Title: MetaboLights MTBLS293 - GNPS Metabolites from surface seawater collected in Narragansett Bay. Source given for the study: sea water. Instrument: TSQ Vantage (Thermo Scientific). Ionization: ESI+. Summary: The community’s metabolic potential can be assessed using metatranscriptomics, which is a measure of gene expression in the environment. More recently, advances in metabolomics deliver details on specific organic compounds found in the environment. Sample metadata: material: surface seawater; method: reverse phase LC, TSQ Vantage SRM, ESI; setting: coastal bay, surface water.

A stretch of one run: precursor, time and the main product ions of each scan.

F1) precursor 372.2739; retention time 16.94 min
{"data": [[146.9733, 5], [183.0850, 4], [197.0847, 5], [201.2224, 7], [202.9834, 4], [205.1011, 4], [219.0782, 21], [236.9292, 42], [240.7950, 4], [259.0292, 7], [267.1332, 2], [283.3471, 6], [291.1048, 3], [300.2132, 3], [301.1967, 76], [309.0960, 69], [319.0575, 100], [326.3472, 5], [331.0798, 3], [337.0182, 24], [343.7652, 2], [353.2813, 4], [354.1547, 7], [355.1891, 4]]}

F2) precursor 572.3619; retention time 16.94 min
{"data": [[229.1393, 85], [282.1410, 3], [309.2022, 3], [435.8376, 3], [502.3659, 3], [509.1617, 3], [523.2614, 15], [537.1810, 4], [554.1157, 3], [555.0812, 100]]}

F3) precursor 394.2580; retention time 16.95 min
{"data": [[150.9601, 27], [157.0790, 27], [167.0249, 29], [173.0952, 25], [192.9523, 28], [201.1160, 59], [204.9279, 26], [206.9554, 33], [215.2690, 21], [219.1410, 58], [236.9713, 46], [249.7929, 21], [255.2526, 26], [264.0424, 36], [273.1349, 21], [274.9305, 43], [276.0737, 22], [295.1764, 44], [313.1064, 52], [323.0109, 24], [331.0996, 71], [341.1639, 71], [348.8932, 66], [352.9064, 43], [358.1226, 24], [358.8914, 53], [362.2839, 23], [376.2820, 100]]}

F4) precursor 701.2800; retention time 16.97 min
{"data": [[243.1151, 3], [285.3003, 13], [301.1493, 2], [341.1312, 54], [351.4284, 4], [365.2257, 4], [377.2140, 5], [383.2404, 100], [393.4529, 6], [413.2679, 5], [425.2809, 5], [457.2555, 4], [467.5176, 3], [491.1421, 3], [493.3306, 21], [511.1036, 30], [526.4026, 3], [552.0286, 2], [555.4489, 4], [573.1621, 20], [578.2045, 3], [591.1336, 96], [602.9388, 4], [609.1556, 38], [618.9525, 7], [655.1995, 4], [665.1199, 9], [683.0930, 48]]}

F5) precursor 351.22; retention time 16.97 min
{"data": [[169.1678, 2], [183.1889, 2], [201.0947, 6], [213.1140, 6], [227.1834, 2], [235.2691, 3], [237.0812, 3], [240.9711, 4], [243.1707, 6], [251.1742, 4], [252.9896, 2], [277.2020, 5], [279.1578, 11], [287.2942, 2], [296.7000, 4], [297.2424, 23], [304.9976, 4], [315.1942, 34], [319.2014, 2], [333.0405, 100], [333.9016, 5], [341.7840, 2]]}

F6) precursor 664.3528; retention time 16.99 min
{"data": [[213.1362, 24], [251.1455, 29], [323.0125, 38], [393.0912, 8], [406.8741, 11], [419.1416, 5], [437.3694, 11], [449.3017, 16], [466.7872, 7], [467.3674, 99], [485.0026, 49], [543.7969, 8], [551.4857, 40], [552.5406, 7], [583.1238, 26], [592.0427, 23], [600.9828, 11], [607.2079, 9], [607.8940, 9], [608.8786, 31], [610.1393, 19], [618.6477, 26], [627.7504, 15], [629.3135, 100], [631.7536, 24], [646.0246, 37], [646.7535, 42], [654.8861, 37]]}

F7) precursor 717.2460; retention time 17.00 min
{"data": [[320.9112, 2], [355.0322, 4], [357.0242, 100], [511.8046, 3], [539.2125, 5], [619.2364, 3], [625.3292, 10], [647.2828, 5], [656.8937, 2], [681.2997, 7], [699.1301, 38], [699.8606, 2], [700.4301, 3]]}

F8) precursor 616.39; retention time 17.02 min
{"data": [[229.1307, 82], [361.0297, 3], [370.9540, 2], [390.8956, 4], [514.9855, 2], [552.8959, 2], [562.9487, 3], [567.1532, 13], [581.3111, 2], [586.4640, 2], [598.0967, 3], [599.0573, 100], [602.7319, 6]]}

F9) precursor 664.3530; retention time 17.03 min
{"data": [[305.1742, 41], [323.3579, 18], [324.1190, 9], [333.0434, 5], [381.2884, 8], [467.2375, 12], [481.1649, 23], [491.1667, 3], [495.8843, 5], [519.2861, 10], [549.0273, 6], [565.5888, 13], [591.0878, 11], [602.8903, 20], [608.1348, 8], [612.0870, 13], [615.4506, 4], [620.6748, 14], [630.3403, 43], [646.8724, 33], [647.5170, 100], [648.3412, 56], [655.9297, 32]]}

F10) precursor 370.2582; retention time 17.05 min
{"data": [[130.8944, 4], [159.1412, 5], [171.0119, 5], [173.1705, 9], [185.1219, 4], [187.1203, 26], [189.1014, 6], [198.9483, 8], [201.0814, 14], [203.1620, 9], [219.0882, 6], [233.2301, 5], [243.2399, 6], [253.1129, 11], [263.1745, 23], [271.2992, 11], [273.0985, 5], [281.1927, 40], [289.2060, 5], [299.1612, 100], [317.2093, 48], [324.3677, 9], [325.1118, 5], [328.0631, 5], [335.0704, 29], [349.2418, 5], [352.0421, 22], [353.1483, 6]]}

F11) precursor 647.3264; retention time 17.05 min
{"data": [[431.2601, 29], [436.8417, 15], [440.3423, 10], [448.1323, 18], [449.0823, 8], [470.1144, 12], [495.5833, 3], [500.4446, 7], [529.9995, 20], [580.1288, 5], [588.7088, 11], [594.7377, 17], [605.2192, 19], [606.3220, 9], [611.3078, 12], [630.1055, 100], [631.2632, 16]]}

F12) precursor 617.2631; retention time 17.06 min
{"data": [[229.1062, 67], [230.0501, 9], [253.0588, 3], [299.2620, 25], [343.2393, 3], [371.0984, 4], [389.2273, 10], [408.9289, 3], [425.0539, 12], [431.3244, 5], [453.0929, 3], [478.4715, 4], [479.3266, 3], [488.9026, 10], [502.8149, 3], [507.3264, 13], [512.3993, 7], [525.0685, 13], [529.3164, 3], [545.0735, 6], [555.1941, 6], [557.2440, 4], [567.6437, 6], [574.1190, 3], [580.3595, 8], [599.1589, 100], [599.7713, 7], [600.2913, 20]]}

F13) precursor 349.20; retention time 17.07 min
{"data": [[144.9884, 3], [156.9445, 3], [169.0222, 3], [194.8914, 5], [217.2446, 6], [233.2080, 5], [235.2233, 4], [236.9010, 3], [249.1774, 3], [251.1429, 4], [255.0965, 5], [257.0966, 3], [266.2700, 4], [267.1091, 4], [271.1997, 5], [275.2838, 6], [277.1415, 4], [285.1945, 2], [295.1687, 13], [299.2179, 3], [302.9381, 4], [305.1866, 7], [311.2419, 3], [313.1839, 30], [315.0935, 3], [331.0986, 100], [342.8188, 4], [349.1983, 3]]}

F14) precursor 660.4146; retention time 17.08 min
{"data": [[229.1626, 100], [233.1679, 3], [242.0659, 2], [259.1404, 3], [327.1981, 5], [340.2861, 3], [361.3118, 8], [384.9284, 3], [391.1712, 4], [416.3340, 3], [448.7279, 5], [493.1564, 4], [501.5382, 3], [519.8417, 6], [525.0386, 3], [549.2398, 3], [558.6342, 6], [562.4528, 2], [567.8677, 3], [599.1770, 4], [603.1273, 6], [611.3858, 15], [613.3333, 3], [613.8636, 5], [642.1443, 13], [642.7520, 20], [643.3359, 71]]}

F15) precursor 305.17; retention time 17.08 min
{"data": [[116.9742, 7], [119.1322, 6], [129.0774, 15], [130.9720, 6], [133.1352, 7], [143.1164, 6], [146.8865, 15], [149.0526, 5], [161.0809, 5], [165.0294, 8], [167.1606, 6], [169.1589, 9], [171.1820, 17], [173.1297, 7], [185.1655, 23], [187.1252, 7], [189.0363, 9], [195.0419, 37], [213.1585, 46], [221.0908, 6], [231.2159, 11], [239.2633, 11], [251.1702, 5], [259.2245, 8], [261.2692, 4], [269.2646, 6], [273.2776, 26], [287.1317, 100]]}

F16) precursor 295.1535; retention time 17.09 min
{"data": [[94.9481, 3], [117.0202, 6], [149.0775, 3], [157.0367, 4], [171.0144, 3], [181.1597, 3], [197.0328, 3], [200.9611, 7], [205.1649, 4], [209.0512, 3], [227.1167, 5], [231.1568, 3], [233.1124, 3], [235.1604, 5], [237.0689, 3], [239.2827, 4], [243.2618, 3], [245.1982, 4], [248.8372, 5], [252.9301, 3], [253.8412, 3], [259.2437, 18], [259.9753, 10], [261.1470, 37], [263.0598, 5], [274.7073, 5], [277.1515, 100], [278.1067, 59]]}

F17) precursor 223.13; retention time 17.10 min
{"data": [[148.9633, 19], [159.0933, 10], [163.1354, 2], [169.1443, 3], [176.9881, 40], [181.0054, 3], [182.0296, 3], [187.0500, 29], [195.0461, 3], [201.9758, 4], [205.0418, 100], [211.2436, 3], [214.1016, 3]]}

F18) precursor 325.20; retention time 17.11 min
{"data": [[137.1045, 2], [151.0546, 6], [153.1288, 4], [180.9856, 8], [213.1086, 2], [251.1314, 3], [265.0694, 5], [268.0986, 33], [269.1638, 44], [275.1482, 2], [279.2980, 3], [289.2035, 6], [307.1888, 100]]}

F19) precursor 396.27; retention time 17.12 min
{"data": [[133.9939, 9], [143.0293, 4], [170.0833, 2], [193.1998, 12], [197.1899, 7], [198.9929, 17], [204.2018, 9], [220.9440, 7], [221.9665, 4], [223.1287, 4], [260.2636, 17], [301.2891, 11], [315.2245, 38], [319.3228, 9], [323.2835, 27], [325.3280, 79], [333.0135, 29], [342.9932, 34], [346.1098, 7], [350.9723, 58], [354.9841, 21], [358.2397, 13], [361.2267, 29], [364.4303, 13], [365.7120, 3], [378.2707, 100]]}

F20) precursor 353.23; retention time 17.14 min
{"data": [[117.0098, 3], [133.0101, 3], [197.0240, 3], [241.2151, 3], [246.2408, 4], [254.9677, 3], [259.0088, 3], [263.2451, 7], [267.2337, 4], [271.2153, 3], [281.2041, 14], [282.3307, 4], [289.0019, 4], [290.1040, 6], [298.8012, 7], [299.3021, 30], [302.9888, 4], [307.2810, 10], [311.9320, 3], [312.7774, 5], [315.2840, 3], [317.1891, 47], [317.9936, 4], [321.0324, 7], [322.0139, 8], [324.9886, 4], [335.1515, 100], [336.1079, 5]]}

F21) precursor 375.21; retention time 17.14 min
{"data": [[138.9750, 8], [169.0957, 6], [183.1419, 4], [186.1728, 4], [211.1808, 4], [219.1799, 3], [229.1821, 5], [245.2220, 12], [247.2279, 5], [259.1855, 11], [285.2423, 5], [299.2178, 4], [301.0939, 13], [302.1570, 7], [303.2088, 5], [305.0919, 16], [306.3053, 4], [306.8796, 4], [310.9753, 11], [315.1198, 10], [318.2383, 4], [321.2323, 12], [329.2018, 12], [339.2142, 17], [342.8866, 14], [356.1797, 9], [357.1117, 100], [357.8692, 3]]}

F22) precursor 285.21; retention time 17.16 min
{"data": [[95.0333, 2], [113.0046, 2], [127.1522, 2], [179.1937, 3], [211.1333, 4], [213.1906, 4], [231.2211, 3], [237.1681, 4], [249.1490, 37], [255.0798, 19], [267.1069, 100]]}

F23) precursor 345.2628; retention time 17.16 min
{"data": [[111.1137, 4], [117.9289, 5], [121.0892, 4], [123.0519, 4], [133.0102, 5], [135.0292, 7], [137.0143, 5], [138.9531, 5], [146.9874, 7], [151.0703, 6], [155.1016, 6], [161.1147, 11], [163.0997, 11], [165.0013, 5], [175.1297, 5], [179.0242, 5], [193.2353, 7], [207.1989, 5], [217.0891, 52], [235.0925, 51], [253.2230, 25], [259.1006, 33], [264.2225, 14], [271.0813, 7], [279.0666, 4], [291.2672, 4], [309.2034, 12], [327.2096, 100]]}

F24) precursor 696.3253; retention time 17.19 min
{"data": [[282.9871, 40], [301.0000, 4], [307.9942, 25], [325.2784, 69], [342.7500, 5], [387.3134, 55], [399.3636, 19], [415.4434, 11], [437.3460, 27], [505.2777, 17], [521.0833, 5], [522.5322, 15], [525.2471, 30], [534.8716, 19], [551.1649, 35], [560.8629, 42], [569.3933, 76], [578.9182, 65], [597.2612, 24], [601.1713, 31], [607.5988, 45], [638.4537, 83], [643.0960, 74], [659.8834, 57], [660.7034, 100], [661.2139, 79], [677.8042, 35], [678.3213, 90]]}

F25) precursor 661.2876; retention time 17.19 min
{"data": [[227.0709, 18], [265.1727, 15], [301.1747, 12], [325.1708, 39], [383.0732, 25], [397.1258, 15], [411.0338, 33], [421.4429, 33], [427.2934, 30], [462.7387, 25], [473.2508, 13], [483.4769, 20], [489.0362, 28], [538.2881, 15], [561.0850, 15], [569.2383, 28], [581.3161, 21], [597.2666, 14], [598.5568, 16], [603.2535, 15], [615.1841, 25], [616.7065, 35], [624.8297, 22], [629.4778, 17], [632.9774, 33], [635.1195, 36], [642.8022, 55], [643.3604, 100]]}

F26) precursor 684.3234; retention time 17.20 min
{"data": [[281.2355, 21], [299.3518, 28], [312.0752, 21], [315.2581, 23], [325.8890, 23], [359.1546, 12], [381.1988, 13], [403.2482, 11], [408.7314, 22], [435.2024, 16], [455.2619, 21], [456.1401, 21], [479.0722, 13], [492.3116, 18], [521.2928, 31], [538.9731, 21], [540.3203, 11], [559.1009, 21], [605.3927, 15], [605.9927, 12], [607.5160, 55], [611.6597, 17], [615.8395, 12], [616.9424, 24], [648.8659, 100], [665.3602, 15], [666.3928, 10], [675.3626, 29]]}

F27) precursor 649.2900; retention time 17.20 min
{"data": [[199.2118, 10], [211.2023, 6], [297.2911, 13], [311.2806, 14], [323.1567, 12], [329.3199, 100], [391.3143, 28], [393.1507, 20], [423.6943, 7], [449.0933, 15], [455.1658, 16], [497.2475, 10], [503.2958, 32], [521.0651, 16], [537.0969, 20], [538.2703, 20], [539.0026, 16], [549.3742, 10], [556.6822, 26], [558.9551, 9], [603.0690, 14], [617.2499, 23], [618.2109, 5], [619.2680, 34], [626.7485, 37], [630.4335, 54], [631.1403, 79], [649.2917, 10]]}

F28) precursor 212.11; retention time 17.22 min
{"data": [[67.0846, 15], [86.0981, 16], [93.9896, 7], [111.0375, 5], [117.0366, 3], [119.9565, 3], [129.1685, 8], [133.9689, 4], [135.9902, 14], [144.0921, 25], [147.8878, 5], [151.9568, 6], [152.9425, 4], [165.9512, 7], [168.0823, 6], [169.1136, 26], [170.0906, 42], [170.9601, 63], [175.8800, 8], [177.0873, 12], [179.1924, 7], [182.2079, 7], [183.0273, 7], [184.1236, 19], [184.8333, 12], [194.0721, 100], [197.1179, 7], [202.9643, 41]]}

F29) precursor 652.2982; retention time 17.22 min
{"data": [[211.2615, 12], [218.8768, 17], [263.3011, 19], [273.3379, 19], [281.3378, 15], [299.1460, 100], [301.0834, 25], [311.2418, 29], [315.1501, 9], [317.2254, 68], [317.8313, 17], [329.0673, 16], [349.2980, 13], [446.1964, 11], [453.0942, 11], [458.7656, 9], [463.3332, 15], [511.2034, 17], [537.1839, 40], [543.3657, 14], [571.3414, 14], [580.1890, 20], [588.5355, 10], [591.5571, 20], [592.1542, 19], [617.3627, 46], [633.3488, 15], [634.5847, 97]]}

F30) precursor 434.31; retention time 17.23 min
{"data": [[155.1690, 3], [187.1151, 16], [261.0109, 2], [266.9890, 100], [335.2142, 2], [352.2609, 2], [352.9763, 4], [356.1330, 3], [365.2449, 4], [371.1483, 25], [379.2107, 3], [415.2915, 4], [416.1257, 32], [417.1569, 5], [425.2814, 4]]}
